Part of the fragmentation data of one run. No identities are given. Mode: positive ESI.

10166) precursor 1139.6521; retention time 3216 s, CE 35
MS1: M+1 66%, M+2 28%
moz: [1121.6257, 1111.6296, 1081.5967, 1080.9305, 1053.6260, 1010.6458]
rel: [403, 30, 999, 107, 34, 44]

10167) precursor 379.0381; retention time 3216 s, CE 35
moz: [310.9898, 309.9495]
rel: [999, 320]

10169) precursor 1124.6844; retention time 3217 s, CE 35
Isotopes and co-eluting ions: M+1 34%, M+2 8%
moz: [1106.6270, 1105.6860, 1096.7419, 1066.6401, 1065.6257, 1038.6028, 995.5903, 994.5261]
rel: [257, 145, 32, 999, 623, 39, 69, 49]

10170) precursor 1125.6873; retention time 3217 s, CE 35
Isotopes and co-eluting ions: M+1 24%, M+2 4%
moz: [1107.6428, 1106.6504, 1097.7358, 1067.6365, 1066.6737, 1065.7476, 1039.6208, 996.7517, 995.6576]
rel: [292, 121, 36, 999, 516, 42, 41, 60, 42]

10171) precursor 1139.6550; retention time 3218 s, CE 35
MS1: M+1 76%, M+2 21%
moz: [1121.6658, 1121.0494, 1111.5394, 1081.5646, 1010.5450]
rel: [375, 38, 36, 999, 50]

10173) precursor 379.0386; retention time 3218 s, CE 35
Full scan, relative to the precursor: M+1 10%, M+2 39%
moz: [311.0176, 310.0004]
rel: [999, 292]

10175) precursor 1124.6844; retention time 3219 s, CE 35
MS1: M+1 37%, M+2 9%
moz: [1106.6823, 1105.6848, 1096.6898, 1066.6418, 1065.6224, 1038.6831, 995.6082, 994.6396]
rel: [239, 139, 40, 999, 646, 40, 50, 42]

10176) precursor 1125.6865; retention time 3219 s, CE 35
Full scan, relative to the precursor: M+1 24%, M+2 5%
moz: [1107.7261, 1106.7958, 1097.7444, 1067.6323, 1066.7742, 1066.0636, 1039.6089, 996.6422, 995.6442]
rel: [296, 168, 43, 999, 645, 132, 42, 73, 52]

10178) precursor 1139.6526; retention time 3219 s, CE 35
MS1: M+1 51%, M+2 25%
moz: [1121.6299, 1111.6663, 1081.5848, 1010.5559]
rel: [398, 35, 999, 39]

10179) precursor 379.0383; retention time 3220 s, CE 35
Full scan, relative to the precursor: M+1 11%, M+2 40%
moz: [310.9645, 309.9786]
rel: [999, 297]

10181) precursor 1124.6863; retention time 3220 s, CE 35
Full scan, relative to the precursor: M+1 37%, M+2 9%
moz: [1106.6257, 1105.6560, 1096.5870, 1066.6122, 1065.6646, 1038.7322, 995.5938, 994.6826]
rel: [254, 162, 36, 999, 681, 38, 80, 52]

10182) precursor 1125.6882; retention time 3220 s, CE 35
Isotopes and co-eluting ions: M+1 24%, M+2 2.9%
moz: [1107.6382, 1106.6686, 1067.6143, 1066.6017, 1038.5988, 996.6058, 995.6621]
rel: [190, 191, 715, 999, 39, 46, 64]

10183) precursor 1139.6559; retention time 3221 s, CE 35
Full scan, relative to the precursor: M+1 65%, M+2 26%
moz: [1121.6299, 1081.5562, 1053.5852, 1010.6805]
rel: [376, 999, 37, 44]

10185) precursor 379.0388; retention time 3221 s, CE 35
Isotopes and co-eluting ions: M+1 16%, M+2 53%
moz: [310.9809, 309.9923]
rel: [999, 313]

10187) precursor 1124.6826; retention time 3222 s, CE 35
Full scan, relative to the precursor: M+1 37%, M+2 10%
moz: [1106.6383, 1105.6971, 1096.7317, 1095.6566, 1066.6277, 1065.6327, 1038.6594, 995.5986, 994.6243]
rel: [233, 206, 41, 33, 999, 852, 40, 71, 64]

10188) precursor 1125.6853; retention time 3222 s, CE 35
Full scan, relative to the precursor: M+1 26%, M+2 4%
moz: [1107.6851, 1106.6458, 1097.6836, 1067.6250, 1066.6621, 1065.9094, 1039.6260, 996.6731, 995.8208]
rel: [274, 102, 41, 999, 418, 69, 32, 56, 45]

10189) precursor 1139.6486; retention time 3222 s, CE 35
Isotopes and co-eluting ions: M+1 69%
moz: [1121.6023, 1081.5763]
rel: [399, 999]

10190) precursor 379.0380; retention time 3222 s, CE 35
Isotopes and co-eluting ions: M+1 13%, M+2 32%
moz: [310.9782, 309.9976]
rel: [999, 310]

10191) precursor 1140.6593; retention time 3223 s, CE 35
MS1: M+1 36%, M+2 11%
moz: [1122.5884, 1121.6045, 1111.6619, 1082.6279, 1081.5972, 1011.5671, 1010.5226]
rel: [366, 392, 35, 891, 999, 36, 43]

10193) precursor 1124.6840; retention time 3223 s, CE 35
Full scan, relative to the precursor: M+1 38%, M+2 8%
moz: [1106.6035, 1105.6661, 1096.6439, 1095.6688, 1066.6354, 1065.7007, 1038.6128, 1037.6790, 995.6141, 994.6083]
rel: [274, 205, 44, 33, 999, 892, 35, 30, 64, 70]

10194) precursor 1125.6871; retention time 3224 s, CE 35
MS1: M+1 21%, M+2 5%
moz: [1107.6333, 1106.6167, 1097.6299, 1096.6689, 1067.6611, 1066.7816, 1066.0371, 1039.6705, 1038.6287, 996.6704, 995.7094]
rel: [248, 233, 37, 40, 753, 999, 206, 37, 34, 62, 67]

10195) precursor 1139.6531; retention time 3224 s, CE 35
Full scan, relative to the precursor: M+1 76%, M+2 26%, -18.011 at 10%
moz: [1121.5994, 1081.5776, 1053.5493, 1010.6691]
rel: [382, 999, 31, 43]

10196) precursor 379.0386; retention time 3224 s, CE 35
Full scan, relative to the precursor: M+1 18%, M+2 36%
moz: [310.9657, 309.9776]
rel: [999, 302]

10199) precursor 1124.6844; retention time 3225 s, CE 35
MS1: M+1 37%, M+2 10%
moz: [1106.6309, 1105.6226, 1096.6538, 1066.6211, 1065.6599, 1038.7065, 995.6273, 994.6343]
rel: [242, 147, 30, 999, 645, 43, 78, 62]

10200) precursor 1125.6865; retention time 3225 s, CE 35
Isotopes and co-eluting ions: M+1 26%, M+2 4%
moz: [1107.6361, 1106.6490, 1097.6785, 1096.6321, 1067.6802, 1066.7808, 1066.0784, 1039.7334, 1038.7131, 996.6316, 995.6619]
rel: [277, 246, 48, 36, 941, 999, 209, 37, 40, 73, 88]

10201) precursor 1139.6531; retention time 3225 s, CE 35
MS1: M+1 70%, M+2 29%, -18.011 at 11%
moz: [1121.6458, 1081.5225, 1010.6633]
rel: [390, 999, 35]

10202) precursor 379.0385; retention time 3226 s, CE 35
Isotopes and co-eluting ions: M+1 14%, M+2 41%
moz: [310.9805, 309.9781]
rel: [999, 318]

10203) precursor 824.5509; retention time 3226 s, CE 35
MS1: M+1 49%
moz: [814.7547, 811.2010, 806.5921, 805.4724, 773.3613, 707.4860, 702.0923, 688.6598, 611.5486, 609.3521, 529.3671, 502.2203, 349.2015, 335.2763]
rel: [184, 239, 350, 278, 290, 196, 196, 226, 999, 275, 484, 304, 267, 308]

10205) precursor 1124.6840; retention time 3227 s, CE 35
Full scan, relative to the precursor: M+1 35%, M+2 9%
moz: [1106.5988, 1105.6295, 1096.7177, 1066.6687, 1065.7869, 1038.6482, 995.6243, 994.6377]
rel: [305, 163, 45, 999, 782, 43, 79, 51]

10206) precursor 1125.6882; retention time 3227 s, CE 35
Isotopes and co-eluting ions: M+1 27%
moz: [1107.6647, 1106.6552, 1096.6417, 1067.6326, 1066.6956, 1065.9575, 996.6722, 995.6621]
rel: [196, 231, 43, 743, 999, 106, 53, 70]

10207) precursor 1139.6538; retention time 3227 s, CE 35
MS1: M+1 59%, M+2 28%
moz: [1121.6061, 1081.5491, 1010.6399]
rel: [362, 999, 37]

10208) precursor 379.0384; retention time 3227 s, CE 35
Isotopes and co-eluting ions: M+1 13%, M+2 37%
moz: [310.9570, 309.9755]
rel: [999, 322]

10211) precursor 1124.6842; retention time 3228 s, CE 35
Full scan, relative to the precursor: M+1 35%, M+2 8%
moz: [1106.6572, 1105.6960, 1066.5962, 1065.6393, 1038.6387, 995.5842, 994.5564]
rel: [247, 160, 999, 707, 38, 62, 69]

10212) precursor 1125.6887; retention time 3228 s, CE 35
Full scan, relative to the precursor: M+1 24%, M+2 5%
moz: [1107.6511, 1106.6194, 1097.6802, 1067.6428, 1066.5996, 1039.6375, 996.7822, 995.8306]
rel: [281, 118, 38, 999, 583, 45, 57, 42]

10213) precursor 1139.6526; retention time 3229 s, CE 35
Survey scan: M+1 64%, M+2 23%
moz: [1121.5809, 1081.5557, 1010.5417]
rel: [383, 999, 44]

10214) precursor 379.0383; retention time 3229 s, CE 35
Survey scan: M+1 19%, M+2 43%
moz: [310.9360, 309.9333]
rel: [999, 305]

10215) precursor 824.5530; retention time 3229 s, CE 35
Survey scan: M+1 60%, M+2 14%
moz: [808.4848, 806.4986, 805.0854, 771.1574, 683.6004, 627.4688, 611.5617, 610.8775, 609.7323, 557.6313, 554.3434, 529.4202, 515.2960, 335.1552]
rel: [158, 153, 219, 145, 178, 158, 999, 190, 433, 326, 229, 392, 157, 183]

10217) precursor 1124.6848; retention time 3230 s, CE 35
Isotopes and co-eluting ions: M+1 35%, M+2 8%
moz: [1106.6472, 1105.6544, 1096.7401, 1066.6283, 1065.6587, 1038.6912, 995.6008, 994.6099]
rel: [276, 145, 39, 999, 652, 40, 68, 55]

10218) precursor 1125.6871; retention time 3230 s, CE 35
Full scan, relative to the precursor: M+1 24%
moz: [1107.6697, 1106.6604, 1097.7295, 1096.6304, 1067.6277, 1066.6211, 1039.6411, 1038.7346, 996.6030, 995.6188]
rel: [256, 217, 42, 33, 984, 999, 43, 32, 73, 60]

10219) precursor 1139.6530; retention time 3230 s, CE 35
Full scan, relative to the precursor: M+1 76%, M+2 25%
moz: [1121.5862, 1081.5795, 1010.5260]
rel: [378, 999, 44]

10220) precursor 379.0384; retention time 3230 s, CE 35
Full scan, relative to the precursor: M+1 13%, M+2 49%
moz: [310.9713, 310.0817]
rel: [999, 378]

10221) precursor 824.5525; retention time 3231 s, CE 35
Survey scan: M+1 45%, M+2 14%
moz: [815.3160, 806.4384, 788.2794, 780.6406, 773.3174, 737.4990, 723.7115, 704.7689, 613.2133, 611.5252, 609.4077, 555.1987, 543.1132, 529.4171]
rel: [293, 999, 265, 227, 353, 279, 275, 245, 197, 927, 455, 275, 189, 773]

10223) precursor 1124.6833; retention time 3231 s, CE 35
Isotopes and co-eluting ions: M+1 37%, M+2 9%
moz: [1106.6641, 1105.6560, 1096.6488, 1066.6392, 1065.6354, 1038.6223, 995.6907, 994.5383]
rel: [236, 123, 39, 999, 564, 43, 71, 47]

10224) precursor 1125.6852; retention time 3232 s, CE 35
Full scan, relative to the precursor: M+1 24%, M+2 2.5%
moz: [1107.6472, 1106.5620, 1097.7072, 1067.6790, 1066.8175, 1065.9374, 1039.4932, 996.5259, 995.5371]
rel: [275, 94, 42, 999, 580, 58, 34, 76, 40]

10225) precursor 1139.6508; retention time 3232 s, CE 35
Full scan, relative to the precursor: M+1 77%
moz: [1121.6257, 1081.5752, 1010.5928]
rel: [363, 999, 34]

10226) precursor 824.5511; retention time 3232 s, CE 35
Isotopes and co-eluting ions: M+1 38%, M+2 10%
moz: [807.7484, 778.4702, 771.4925, 760.5495, 737.7117, 719.6274, 691.4486, 685.8990, 649.6290, 611.4551, 609.4652, 569.6553, 529.3715, 502.1691]
rel: [310, 318, 327, 390, 444, 244, 430, 227, 221, 999, 863, 280, 668, 257]

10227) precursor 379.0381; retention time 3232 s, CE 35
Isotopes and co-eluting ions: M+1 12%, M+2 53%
moz: [310.9597, 310.0036]
rel: [999, 316]

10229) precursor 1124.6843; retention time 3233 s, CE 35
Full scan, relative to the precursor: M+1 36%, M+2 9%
moz: [1106.6533, 1105.6567, 1096.6782, 1095.7170, 1066.6376, 1065.6582, 1038.6238, 1037.6394, 995.5885, 994.5095]
rel: [221, 223, 35, 36, 911, 999, 33, 34, 64, 75]

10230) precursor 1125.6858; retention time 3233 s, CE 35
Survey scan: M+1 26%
moz: [1107.7253, 1106.6570, 1097.7396, 1096.6594, 1067.7021, 1066.7703, 1065.9822, 1039.5677, 1038.5809, 996.6716, 995.6003]
rel: [297, 230, 42, 39, 999, 927, 120, 41, 36, 64, 68]

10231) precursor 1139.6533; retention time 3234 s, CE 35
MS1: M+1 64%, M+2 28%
moz: [1121.6067, 1111.6538, 1081.5598, 1010.6410]
rel: [378, 35, 999, 42]

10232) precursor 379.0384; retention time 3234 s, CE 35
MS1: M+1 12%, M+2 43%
moz: [311.0029, 310.1485]
rel: [999, 438]

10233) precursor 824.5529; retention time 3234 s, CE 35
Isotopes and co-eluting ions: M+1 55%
moz: [808.5349, 806.5267, 805.8839, 737.3069, 711.9553, 689.2481, 611.5441, 609.2445, 569.6057, 554.6417, 548.2392, 529.4365, 393.1630, 335.2470]
rel: [392, 999, 526, 410, 416, 383, 585, 743, 569, 419, 693, 573, 621, 724]

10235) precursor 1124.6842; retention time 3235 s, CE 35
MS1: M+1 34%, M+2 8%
moz: [1106.6262, 1105.6326, 1096.6577, 1066.6553, 1065.6908, 1038.6542, 995.6360, 994.5703]
rel: [267, 96, 38, 999, 486, 36, 63, 37]

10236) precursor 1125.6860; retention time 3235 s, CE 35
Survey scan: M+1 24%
moz: [1107.6227, 1106.6182, 1097.6381, 1096.6211, 1067.6409, 1066.6372, 1039.7274, 996.6384, 995.7075]
rel: [256, 213, 35, 38, 864, 999, 37, 55, 68]

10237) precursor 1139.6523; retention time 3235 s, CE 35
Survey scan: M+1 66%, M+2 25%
moz: [1121.5527, 1081.5796]
rel: [376, 999]

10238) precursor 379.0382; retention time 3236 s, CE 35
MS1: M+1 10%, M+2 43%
moz: [310.9721, 310.0446]
rel: [999, 372]

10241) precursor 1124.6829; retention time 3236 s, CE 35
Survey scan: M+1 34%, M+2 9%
moz: [1106.6594, 1105.6692, 1096.5830, 1095.6729, 1066.6362, 1065.6588, 1038.6261, 1037.6394, 995.5992, 994.5742]
rel: [243, 220, 39, 31, 999, 974, 36, 32, 66, 76]

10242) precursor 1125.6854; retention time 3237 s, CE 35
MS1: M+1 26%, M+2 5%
moz: [1107.6987, 1106.6511, 1097.6702, 1096.6178, 1067.6084, 1066.5737, 1039.6909, 1038.6884, 996.6106, 995.6582]
rel: [246, 233, 34, 34, 999, 991, 38, 33, 57, 58]

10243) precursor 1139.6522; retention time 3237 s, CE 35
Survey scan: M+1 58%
moz: [1121.6599, 1121.0508, 1081.6127, 1053.6277, 1010.4559]
rel: [347, 45, 999, 31, 41]

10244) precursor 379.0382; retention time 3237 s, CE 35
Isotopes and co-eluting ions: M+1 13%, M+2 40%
moz: [310.9535, 309.9832]
rel: [999, 315]

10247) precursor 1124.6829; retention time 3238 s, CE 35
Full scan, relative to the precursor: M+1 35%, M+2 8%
moz: [1106.6560, 1105.6584, 1096.6534, 1095.5347, 1066.6459, 1065.6975, 1038.7714, 1037.6775, 995.5812, 994.6049]
rel: [247, 177, 47, 32, 999, 816, 45, 35, 72, 66]

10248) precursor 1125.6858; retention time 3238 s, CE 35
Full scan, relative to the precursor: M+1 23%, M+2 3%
moz: [1107.6599, 1106.6189, 1097.6125, 1067.6252, 1066.6256, 1065.8704, 1039.7233, 996.6670, 995.6243]
rel: [238, 202, 34, 999, 788, 101, 42, 62, 60]

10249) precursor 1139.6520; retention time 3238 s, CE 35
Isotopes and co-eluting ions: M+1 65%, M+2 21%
moz: [1121.6453, 1121.0375, 1111.6294, 1081.5713, 1053.4644, 1010.4739]
rel: [348, 45, 35, 999, 32, 45]

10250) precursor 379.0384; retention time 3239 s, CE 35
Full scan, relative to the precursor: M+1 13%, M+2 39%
moz: [311.0006, 310.0176]
rel: [999, 293]

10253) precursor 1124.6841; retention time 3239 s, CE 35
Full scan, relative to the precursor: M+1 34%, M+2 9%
moz: [1106.6772, 1105.7965, 1096.7257, 1066.6309, 1065.6428, 1038.6816, 995.6895, 994.5969]
rel: [230, 200, 38, 999, 673, 40, 73, 56]

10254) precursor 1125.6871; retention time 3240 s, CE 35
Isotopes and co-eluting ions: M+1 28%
moz: [1107.6665, 1106.6394, 1096.6267, 1067.6541, 1066.7302, 1066.0513, 1038.6819, 996.7710, 995.6581]
rel: [234, 273, 39, 881, 999, 164, 31, 60, 69]

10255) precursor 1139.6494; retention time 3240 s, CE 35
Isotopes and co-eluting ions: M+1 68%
moz: [1121.5876, 1081.5623, 1080.8679, 1053.5947, 1010.6107]
rel: [381, 999, 64, 40, 38]

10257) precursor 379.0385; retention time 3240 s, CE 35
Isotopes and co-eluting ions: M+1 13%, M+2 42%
moz: [310.9815, 309.9874]
rel: [999, 308]

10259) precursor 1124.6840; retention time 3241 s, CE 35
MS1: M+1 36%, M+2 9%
moz: [1106.6313, 1105.8162, 1096.6339, 1066.6230, 1065.7161, 1038.6377, 995.6868]
rel: [218, 64, 36, 999, 275, 37, 68]

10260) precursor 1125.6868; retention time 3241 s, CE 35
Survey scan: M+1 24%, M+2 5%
moz: [1107.6790, 1106.6555, 1097.7688, 1096.6541, 1067.6611, 1066.6978, 1065.9700, 1039.6572, 1038.5880, 996.6276, 995.6665]
rel: [274, 190, 40, 32, 999, 811, 122, 39, 30, 69, 60]

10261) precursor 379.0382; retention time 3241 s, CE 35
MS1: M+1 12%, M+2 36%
moz: [310.9897, 309.9999]
rel: [999, 314]

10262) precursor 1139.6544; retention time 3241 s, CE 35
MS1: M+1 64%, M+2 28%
moz: [1121.6094, 1081.5916, 1053.5896, 1010.4591]
rel: [376, 999, 37, 38]

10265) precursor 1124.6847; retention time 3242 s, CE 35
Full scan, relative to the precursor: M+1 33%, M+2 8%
moz: [1106.7002, 1105.7805, 1096.6973, 1066.6361, 1065.6294, 1038.7051, 995.6592, 994.5898]
rel: [266, 140, 46, 999, 599, 42, 64, 49]

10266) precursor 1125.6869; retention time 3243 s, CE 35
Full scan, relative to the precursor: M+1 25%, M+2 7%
moz: [1107.7098, 1106.7079, 1097.6970, 1067.6528, 1066.7389, 1065.7163, 1039.7051, 996.6307, 995.8813]
rel: [254, 71, 44, 999, 433, 41, 33, 50, 48]

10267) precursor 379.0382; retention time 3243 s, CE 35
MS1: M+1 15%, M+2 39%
moz: [310.9951, 310.0069]
rel: [999, 300]

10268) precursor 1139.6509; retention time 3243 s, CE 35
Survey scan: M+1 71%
moz: [1121.6165, 1081.5557, 1010.4519]
rel: [378, 999, 40]

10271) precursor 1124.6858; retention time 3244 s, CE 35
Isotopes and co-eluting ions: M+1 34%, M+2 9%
moz: [1106.6820, 1105.6592, 1066.6157, 1065.6215, 1038.6901, 995.5972, 994.4910]
rel: [269, 90, 999, 444, 31, 62, 37]

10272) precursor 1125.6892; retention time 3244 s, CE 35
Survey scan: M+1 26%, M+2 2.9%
moz: [1107.7328, 1106.6555, 1097.6890, 1067.6395, 1066.6011, 1039.6212, 996.7142, 995.6102]
rel: [242, 205, 32, 897, 999, 40, 62, 80]

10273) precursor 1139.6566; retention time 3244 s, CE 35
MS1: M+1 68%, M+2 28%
moz: [1121.6475, 1082.6658, 1081.5781, 1010.7445]
rel: [388, 30, 999, 41]

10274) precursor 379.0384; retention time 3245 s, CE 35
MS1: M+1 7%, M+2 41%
moz: [310.9802, 309.9891]
rel: [999, 325]

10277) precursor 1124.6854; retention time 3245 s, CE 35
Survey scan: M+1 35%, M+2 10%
moz: [1106.7063, 1105.8169, 1096.7170, 1066.6818, 1065.7954, 1038.7100, 995.6416, 994.5387]
rel: [274, 161, 38, 999, 697, 43, 93, 42]

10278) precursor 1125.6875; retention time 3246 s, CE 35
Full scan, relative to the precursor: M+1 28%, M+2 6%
moz: [1107.6965, 1106.8213, 1097.7637, 1067.6841, 1066.8333, 1066.0419, 1039.6460, 996.6283, 995.6000]
rel: [277, 143, 48, 999, 670, 99, 36, 71, 45]

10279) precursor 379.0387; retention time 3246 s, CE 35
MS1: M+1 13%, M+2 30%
moz: [310.9798, 310.0108]
rel: [999, 305]

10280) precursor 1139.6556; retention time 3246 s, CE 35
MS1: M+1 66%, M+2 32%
moz: [1121.5870, 1111.6554, 1081.5939, 1080.9307, 1053.5336, 1010.4712]
rel: [402, 32, 999, 89, 31, 42]

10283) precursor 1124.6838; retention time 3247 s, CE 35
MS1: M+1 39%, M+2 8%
moz: [1106.6239, 1105.6621, 1095.6656, 1066.6260, 1065.6379, 1038.6536, 1037.7129, 995.5886, 994.5759]
rel: [250, 176, 35, 999, 784, 43, 33, 69, 62]

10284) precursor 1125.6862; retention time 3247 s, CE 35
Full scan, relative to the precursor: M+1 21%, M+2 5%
moz: [1107.6536, 1106.6460, 1096.6328, 1067.6451, 1066.6946, 1065.9174, 1039.6636, 1038.6887, 996.6334, 995.6379]
rel: [220, 248, 36, 824, 999, 118, 34, 35, 57, 80]

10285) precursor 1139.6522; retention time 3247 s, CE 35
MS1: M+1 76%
moz: [1121.5862, 1081.5815, 1010.5647]
rel: [358, 999, 46]

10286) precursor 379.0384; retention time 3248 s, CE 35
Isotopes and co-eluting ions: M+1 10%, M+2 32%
moz: [310.9919, 309.9712]
rel: [999, 325]

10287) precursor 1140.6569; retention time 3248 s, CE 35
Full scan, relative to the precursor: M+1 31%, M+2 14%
moz: [1122.6208, 1121.6309, 1112.6241, 1082.6301, 1081.6223, 1054.6886, 1011.6011]
rel: [383, 190, 32, 999, 587, 33, 38]

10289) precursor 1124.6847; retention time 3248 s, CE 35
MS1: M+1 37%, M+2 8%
moz: [1106.6858, 1105.6613, 1096.7515, 1095.6487, 1066.5920, 1065.6450, 1038.6345, 1037.6077, 995.6152, 994.6123]
rel: [247, 220, 34, 44, 999, 977, 50, 32, 72, 73]

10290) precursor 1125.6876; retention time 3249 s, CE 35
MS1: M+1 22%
moz: [1107.6687, 1106.6675, 1097.7485, 1096.6653, 1067.6069, 1066.5706, 1038.6947, 996.6416, 995.6499]
rel: [216, 232, 32, 36, 828, 999, 30, 56, 73]

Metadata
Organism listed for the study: Brassica oleracea var. capitata
Instrument: LTQ-FT (Thermo Fisher Scientific)
Sample: organism: Brassica oleracea var. capitata; cultivar: T-767; tissue: leaf
Dataset: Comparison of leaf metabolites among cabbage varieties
